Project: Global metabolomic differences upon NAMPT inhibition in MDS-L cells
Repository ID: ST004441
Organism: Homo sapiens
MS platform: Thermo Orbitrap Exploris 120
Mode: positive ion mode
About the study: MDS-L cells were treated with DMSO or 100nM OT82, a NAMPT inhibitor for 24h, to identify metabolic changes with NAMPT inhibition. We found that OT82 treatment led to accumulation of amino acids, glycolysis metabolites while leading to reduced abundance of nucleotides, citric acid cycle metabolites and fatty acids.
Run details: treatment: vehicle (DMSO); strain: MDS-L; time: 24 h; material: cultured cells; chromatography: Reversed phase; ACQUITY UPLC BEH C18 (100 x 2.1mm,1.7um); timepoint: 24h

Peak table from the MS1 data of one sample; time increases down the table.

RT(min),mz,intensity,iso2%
3.20,111.092,1.1e5,-
3.20,110.071,9.1e4,-
3.20,97.076,8.4e4,-
3.20,98.071,8.1e4,-
3.20,153.113,6.8e4,-
3.20,96.068,4.9e4,-
3.20,95.061,4.5e4,-
3.20,108.068,3.9e4,-
3.20,131.082,3.8e4,-
3.20,101.035,3.3e4,-
3.20,70.065,3.2e4,-
3.20,149.082,3.0e4,-
3.20,129.066,2.8e4,-
3.20,126.103,1.5e5,-
3.20,163.098,1.1e5,-
3.20,112.087,9.0e4,-
3.20,107.061,5.8e4,-
3.20,179.093,5.8e4,-
3.20,99.092,5.7e4,-
3.20,167.129,5.3e4,-
3.20,155.129,4.8e4,-
3.20,176.106,4.7e4,-
3.20,169.145,4.4e4,-
3.20,161.082,3.5e4,-
3.20,181.145,3.1e4,-
3.21,111.020,9.6e4,-
3.21,114.103,4.4e4,-
3.21,101.108,3.6e4,-
3.21,125.107,3.4e4,-
3.21,730.568,2.7e4,-
3.22,110.522,2.6e4,-
3.23,111.092,1.2e5,-
3.23,686.542,3.6e4,-
3.23,691.497,2.8e4,-
3.24,87.092,2.8e5,-
3.24,140.118,3.4e4,-
3.24,152.118,2.9e4,-
3.24,113.107,9.1e4,-
3.24,142.134,2.5e4,-
3.25,647.471,4.5e4,-
3.25,110.522,3.4e4,-
3.25,145.170,1.4e5,-
3.25,642.516,5.4e4,-
3.26,83.061,4.0e5,-
3.26,99.055,3.7e5,-
3.26,82.053,2.4e4,-
3.26,103.956,6.9e4,-
3.27,122.071,5.9e4,-
3.27,151.098,2.7e4,-
3.27,160.074,2.5e4,-
3.27,598.489,7.0e4,-
3.27,603.445,5.1e4,-
3.28,633.151,3.8e5,35
3.28,656.227,1.6e5,39
3.28,628.195,8.4e4,34
3.28,649.125,6.0e4,46
3.29,554.463,7.8e4,-
3.29,559.418,7.8e4,-
3.31,510.437,6.7e4,-
3.31,99.055,2.7e5,-
3.31,145.170,1.3e5,-
3.31,515.392,1.1e5,-
3.31,153.113,4.8e4,-
3.32,466.410,4.8e4,-
3.33,494.442,2.4e4,-
3.33,471.366,1.5e5,-
3.34,85.076,4.5e5,-
3.34,87.092,2.4e5,-
3.34,128.118,2.0e5,-
3.34,123.079,1.5e5,-
3.34,126.103,1.1e5,-
3.34,97.076,6.6e4,-
3.34,427.339,4.6e4,-
3.34,138.103,3.0e4,-
3.34,101.035,2.4e4,-
3.34,99.055,4.5e5,-
3.34,111.092,9.4e4,-
3.34,113.107,7.5e4,-
3.34,95.061,5.3e4,-
3.34,70.065,3.1e4,-
3.35,698.500,4.8e4,-
3.36,167.129,5.1e4,-
3.36,110.522,3.8e4,-
3.36,169.145,3.8e4,-
3.37,107.061,5.5e4,-
3.38,99.055,3.0e5,-
3.38,83.061,3.1e5,-
3.38,111.092,8.1e4,-
3.38,383.313,2.5e4,-
3.38,145.170,1.5e5,-
3.41,367.336,2.6e4,-
3.43,638.216,2.4e5,-
3.43,726.531,5.3e4,-
3.43,703.455,2.6e4,-
3.44,113.071,4.4e5,-
3.44,83.061,4.3e5,-
3.44,163.098,1.3e5,-
3.44,111.092,1.3e5,-
3.44,112.087,1.2e5,-
3.44,107.061,9.4e4,-
3.44,113.107,8.8e4,-
3.44,110.071,8.4e4,-
3.44,98.071,8.4e4,-
3.44,122.071,7.0e4,-
3.44,95.061,6.7e4,-
3.44,96.068,5.7e4,-
3.44,155.129,5.6e4,-
3.44,161.082,5.0e4,-
3.44,169.145,4.6e4,-
3.44,136.087,4.5e4,-
3.44,148.087,4.0e4,-
3.44,152.118,3.6e4,-
3.44,149.082,3.6e4,-
3.44,82.053,3.2e4,-
3.44,109.076,3.1e4,-
3.44,175.098,2.9e4,-
3.44,160.074,2.8e4,-
3.44,121.064,2.6e4,-
3.44,120.056,2.4e4,-
3.44,135.079,2.4e4,-
3.44,640.213,8.4e4,-
3.44,125.090,3.3e4,-
3.45,684.319,1.2e5,11
3.46,638.338,2.7e5,9
3.46,621.311,1.6e5,7
3.46,111.020,1.1e5,-
3.46,694.400,9.0e4,-
3.46,659.267,7.1e4,-
3.46,711.280,4.1e4,-
3.46,727.534,2.9e4,-
3.46,87.092,3.8e5,-
3.46,128.118,2.7e5,-
3.46,612.182,2.6e5,-
3.46,126.103,1.6e5,-
3.46,153.113,8.4e4,-
3.46,99.092,8.1e4,-
3.46,114.103,4.5e4,-
3.46,140.118,3.9e4,-
3.46,151.098,3.9e4,-
3.46,101.108,3.4e4,-
3.46,154.134,3.4e4,-
3.46,142.134,2.6e4,-
3.47,664.353,2.8e4,-
3.47,181.145,2.5e4,-
3.47,123.079,2.1e5,-
3.47,140.082,1.9e5,-
3.47,97.076,1.3e5,-
3.47,107.061,6.8e4,-
3.47,167.129,5.8e4,-
3.47,70.065,5.5e4,-
3.47,125.107,5.1e4,-
3.47,138.103,4.4e4,-
3.47,103.087,2.5e4,-
3.48,173.201,6.4e4,-
3.49,96.068,4.8e4,-
3.49,560.502,3.1e4,-
3.49,160.074,2.6e4,-
3.50,611.185,3.8e5,-
3.50,568.191,5.1e4,-
3.50,99.055,3.3e5,-
3.51,105.954,4.4e4,-
3.51,519.139,7.9e4,-
3.51,567.194,1.8e5,-
3.51,639.217,1.3e5,-
3.51,613.182,1.1e5,-
3.51,615.140,3.1e4,-
3.52,641.213,3.5e4,-
3.52,105.954,4.8e4,-
3.53,83.061,3.7e5,-
3.53,557.095,1.3e5,36
3.53,111.092,1.0e5,-
3.53,113.107,9.4e4,-
3.53,107.061,8.1e4,-
3.53,95.061,7.6e4,-
3.53,96.068,7.2e4,-
3.53,108.068,5.6e4,-
3.53,520.139,3.7e4,21
3.53,136.087,3.7e4,-
3.53,120.056,3.3e4,-
3.53,135.079,2.5e4,-
3.53,540.159,2.3e5,-
3.53,163.098,1.1e5,-
3.53,153.113,7.7e4,-
3.53,167.129,4.3e4,-
3.54,179.093,4.8e4,-
3.54,70.065,4.2e4,-
3.54,125.090,3.3e4,-
3.54,202.109,3.0e4,-
3.54,87.092,2.4e5,-
3.54,123.079,1.9e5,-
3.54,140.082,1.3e5,-
3.54,97.076,9.1e4,-
3.54,103.956,8.9e4,-
3.54,98.071,7.3e4,-
3.54,169.145,4.5e4,-
3.54,82.053,3.7e4,-
3.54,152.118,3.4e4,-
3.54,138.103,3.3e4,-
3.54,121.064,3.2e4,-
3.54,114.103,2.6e4,-
3.54,96.056,2.5e4,-
3.55,80.037,2.2e5,-
3.55,310.311,2.5e4,-
3.56,147.984,9.0e4,-
3.56,99.055,2.6e5,-
3.56,83.061,2.2e5,-
3.56,101.035,3.0e4,-
3.59,111.020,1.0e5,-
3.60,797.162,5.9e4,49
3.60,777.233,2.4e4,-
3.61,781.188,2.0e5,55
3.61,128.118,2.1e5,-
3.61,126.103,1.3e5,-
3.61,110.071,7.0e4,-
3.61,99.092,5.0e4,-
3.61,70.065,3.3e4,-
3.61,101.108,3.2e4,-
3.61,151.098,2.9e4,-
3.62,99.055,3.5e5,-
3.62,83.061,3.1e5,-
3.62,111.092,9.8e4,-
3.62,804.264,5.5e4,58
3.63,97.076,1.1e5,-
3.63,776.233,3.9e4,-
3.63,103.955,1.1e5,-
3.65,99.055,3.6e5,-
3.65,87.092,2.4e5,-
3.65,125.107,3.3e4,-
3.65,83.061,2.3e5,-
3.65,111.092,8.7e4,-
3.65,113.107,8.4e4,-
3.65,153.113,4.9e4,-
3.65,155.129,4.1e4,-
3.65,114.103,3.1e4,-
3.65,152.118,2.6e4,-
3.67,686.440,1.2e5,-
3.68,110.522,2.5e4,-
3.68,111.092,1.0e5,-
3.68,112.087,9.5e4,-
3.69,99.055,3.2e5,-
3.69,83.061,2.9e5,-
3.69,167.129,3.4e4,-
3.69,163.098,1.1e5,-
3.69,179.093,6.1e4,-
3.69,176.106,4.6e4,-
3.69,161.082,3.7e4,-
3.69,160.074,3.1e4,-
3.70,685.436,2.6e5,-
3.70,680.481,5.6e4,15
3.72,663.454,4.7e4,-
3.72,736.544,3.3e4,-
3.73,103.956,1.1e5,-
3.73,110.522,4.2e4,-
3.73,82.053,3.7e4,-
3.74,436.342,1.7e5,-
3.74,392.288,1.5e5,-
3.74,454.293,7.0e4,-
3.74,123.079,2.2e5,-
3.74,111.092,1.5e5,-
3.74,97.076,1.3e5,-
3.74,96.068,7.9e4,-
3.74,122.071,7.5e4,-
3.74,70.065,5.9e4,-
3.74,138.103,5.2e4,-
3.74,114.103,4.8e4,-
3.74,149.082,4.5e4,-
3.74,101.108,4.3e4,-
3.74,481.254,4.0e4,-
3.74,148.087,3.5e4,-
3.74,109.076,3.3e4,-
3.74,120.056,3.0e4,-
3.74,131.082,2.6e4,-
3.75,87.092,3.8e5,-
3.75,128.118,3.0e5,-
3.75,126.103,1.7e5,-
3.75,113.107,1.1e5,-
3.75,112.087,1.1e5,-
3.75,125.107,4.6e4,-
3.75,169.145,4.4e4,-
3.75,140.118,4.4e4,-
3.75,167.129,4.1e4,-
3.75,152.118,3.4e4,-
3.75,154.134,3.3e4,-
3.75,151.098,2.9e4,-
3.75,194.140,2.5e4,-
3.75,181.145,2.5e4,-
3.75,803.544,1.9e5,18
3.75,437.346,5.2e4,-
3.76,326.877,2.2e5,-
3.76,243.942,1.6e5,-
3.76,447.904,9.9e4,-
3.76,429.240,9.1e4,-
3.76,379.917,8.7e4,-
3.76,598.827,8.6e4,-
3.76,107.967,6.5e4,-
3.76,311.929,5.1e4,-
3.76,802.789,4.6e4,-
3.76,270.978,3.9e4,-
3.76,230.248,2.7e4,-
3.76,572.828,2.5e4,-
3.76,455.296,2.4e4,-
3.76,320.864,2.9e5,-
3.76,252.876,2.7e5,-
3.76,184.889,2.1e5,-
3.76,69.045,1.6e5,-
3.76,462.852,1.6e5,-
3.76,592.814,1.5e5,-
3.76,530.839,1.5e5,-
3.76,666.814,7.9e4,-
3.76,298.882,7.7e4,-
3.76,583.879,7.3e4,-
3.76,515.892,6.0e4,-
3.76,149.023,5.2e4,-
3.76,796.776,4.6e4,-
3.76,230.895,3.5e4,-
3.76,651.867,3.2e4,-
3.76,870.776,2.9e4,-
3.77,448.291,4.0e5,-
3.77,388.851,2.5e5,-
3.77,456.839,2.1e5,-
3.77,162.907,2.1e5,-
3.77,524.826,1.7e5,-
3.77,217.105,1.5e5,-
3.77,850.555,1.2e5,-
3.77,660.801,1.1e5,-
3.77,261.131,1.1e5,-
3.77,728.789,7.3e4,-
3.77,768.493,6.4e4,-
3.77,769.557,6.2e4,-
3.77,734.802,5.9e4,-
3.77,229.141,5.9e4,-
3.77,772.526,5.5e4,-
3.77,750.544,5.4e4,-
3.77,383.204,5.0e4,-
3.77,864.764,4.7e4,-
3.77,918.542,4.5e4,-
3.77,740.522,4.4e4,-
3.77,756.553,3.9e4,-
3.77,256.962,3.4e4,-
3.77,774.541,3.2e4,-
3.77,253.877,3.2e4,-
3.77,185.889,3.0e4,-
3.77,932.751,2.9e4,-
3.77,752.521,2.8e4,-
3.77,495.300,2.8e4,-
3.77,762.504,2.7e4,-
3.77,946.678,2.5e4,-
3.77,716.523,2.4e4,-
3.77,472.902,4.2e5,-
3.77,420.885,3.7e5,-
3.77,488.873,3.0e5,-
3.77,352.898,2.9e5,-
3.77,556.860,2.5e5,-
3.77,393.298,2.0e5,-
3.77,744.852,2.0e5,-
3.77,218.920,1.8e5,-
3.77,692.835,1.8e5,-
3.77,676.865,1.6e5,-
3.77,760.822,1.2e5,-
3.77,828.810,1.1e5,-
3.77,422.882,1.0e5,-
3.77,354.895,8.6e4,-
3.77,365.194,7.5e4,-
3.77,757.852,6.7e4,-
3.77,725.532,6.7e4,-
3.77,961.814,6.3e4,-
3.77,812.839,5.7e4,-
3.77,305.157,5.5e4,-
3.77,694.832,5.4e4,-
3.77,349.183,3.9e4,-
3.77,598.848,3.8e4,-
3.77,878.691,3.6e4,-
3.77,765.837,3.4e4,-
3.77,791.540,3.3e4,-
3.77,668.870,3.0e4,-
3.77,833.588,2.6e4,-
3.77,286.907,2.6e4,-
3.78,782.568,4.1e5,12
3.78,88.112,2.9e5,-
3.78,101.071,2.5e5,-
3.78,172.094,2.4e5,-
3.78,804.845,2.0e5,-
3.78,624.848,1.9e5,-
3.78,808.583,1.7e5,-
3.78,136.062,1.7e5,-
3.78,940.820,1.2e5,-
3.78,88.076,1.2e5,-
3.78,880.826,1.2e5,-
3.78,746.510,1.2e5,-
3.78,896.797,1.0e5,-
3.78,490.869,9.9e4,-
3.78,125.071,9.4e4,-
3.78,893.827,9.1e4,-
3.78,859.832,8.4e4,-
3.78,86.097,8.0e4,-
3.78,558.857,7.8e4,-
3.78,791.845,7.7e4,-
3.78,927.820,6.9e4,-
3.78,626.844,6.4e4,-
3.78,106.086,6.3e4,-
